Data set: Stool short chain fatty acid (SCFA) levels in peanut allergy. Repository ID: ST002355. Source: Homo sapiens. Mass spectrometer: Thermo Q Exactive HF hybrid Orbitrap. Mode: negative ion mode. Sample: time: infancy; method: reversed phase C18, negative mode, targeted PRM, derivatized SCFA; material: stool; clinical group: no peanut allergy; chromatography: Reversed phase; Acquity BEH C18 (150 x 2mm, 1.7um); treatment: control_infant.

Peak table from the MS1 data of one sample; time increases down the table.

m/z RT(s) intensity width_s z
237.9246 347 1.4e4 48 -
256.8463 347 1.3e4 5 -
200.9972 347 1.2e4 1 -
191.1075 347 1.0e4 2 -
259.8559 348 1.6e4 12 -
488.8289 348 1.4e4 8 -
236.8777 348 1.2e4 2 -
159.9810 348 1.1e4 5 -
321.1204 348 9.9e3 2 -
235.8616 348 3.1e4 14 -
171.8305 348 2.9e4 3 -
209.9203 348 1.4e4 2 -
177.8440 348 1.4e4 25 -
172.9289 348 1.1e4 4 -
207.8776 348 1.1e4 10 -
309.8565 348 2.1e4 53 -
236.7588 348 2.1e4 4 -
352.8721 348 1.7e4 44 -
353.8567 348 8.7e3 6 -
294.9859 348 8.1e3 42 -
150.9335 348 7.8e3 3 -
180.9228 348 1.6e4 1 -
154.9178 348 1.4e4 2 -
239.9784 348 7.7e3 2 -
232.9444 349 1.4e4 40 -
234.9116 349 1.4e4 61 -
226.9271 349 1.2e4 3 -
207.9834 349 1.0e4 3 -
326.9038 349 7.0e3 24 -
321.9116 349 7.0e3 53 -
216.8699 349 6.8e3 32 -
292.9090 349 6.6e3 20 -
211.0607 349 3.0e4 3 -
235.9889 349 2.3e4 3 -
339.9084 349 1.5e4 15 -
150.9459 349 1.1e4 64 -
283.9542 349 9.0e3 23 -
196.8943 349 9.0e3 11 -
150.9978 349 8.7e3 37 -
186.9818 349 6.8e3 36 -
228.1244 349 6.8e3 1 -
247.9236 349 1.8e4 64 -
155.9305 349 9.4e3 5 -
252.9945 349 7.0e3 1 -
327.8593 349 5.9e3 18 -
182.9210 349 1.6e4 48 -
218.9630 349 1.1e4 9 -
222.9108 349 8.3e3 22 -
221.9025 350 1.2e4 40 -
159.9382 350 6.2e3 28 -
194.0095 350 2.7e4 2 -
197.0271 350 2.7e4 2 -
307.9164 350 6.3e3 3 -
288.9366 350 6.1e3 12 -
262.8512 350 1.8e4 25 -
186.9288 351 1.3e4 63 -
433.8714 351 1.0e4 44 -
208.8367 351 1.0e4 41 -
317.9451 351 8.5e3 36 -
217.0126 351 7.7e3 60 -
154.8976 351 6.5e3 15 -
235.9914 351 2.5e4 6 -
272.9211 351 7.4e3 32 -
179.0342 351 6.8e3 16 -
187.0969 351 6.3e3 12 -
181.0111 351 6.3e3 5 -
161.0022 351 6.1e3 9 -
186.9137 351 5.8e3 4 -
298.9401 351 5.6e3 3 -
265.9106 351 2.2e4 62 -
262.8923 351 7.0e3 9 -
328.9038 352 2.0e4 65 -
269.9260 352 8.0e3 31 -
378.7787 352 7.8e3 24 -
410.8126 352 7.2e3 10 -
218.8534 352 6.9e3 8 -
442.8943 352 6.4e3 3 -
182.8993 352 2.4e4 72 -
301.9183 352 2.1e4 68 -
265.8900 352 1.7e4 39 -
155.8647 352 1.4e4 35 -
171.9309 352 1.0e4 16 -
318.8750 352 7.8e3 11 -
180.0408 352 6.9e3 4 -
372.9030 352 6.8e3 9 -
191.0190 352 6.4e3 2 -
222.8988 352 5.7e3 5 -
311.8335 352 1.6e4 25 -
173.0811 352 1.5e4 25 -
195.9065 352 6.7e3 8 -
332.9322 352 6.5e3 6 -
206.8426 352 6.3e3 7 -
379.8211 352 6.0e3 10 -
248.8997 352 5.8e3 1 -
240.9026 352 5.7e3 6 -
165.0184 352 2.1e4 135 -
186.8874 352 1.5e4 35 -
198.9222 352 1.1e4 6 -
311.8750 352 6.4e3 2 -
253.8606 353 2.3e4 31 -
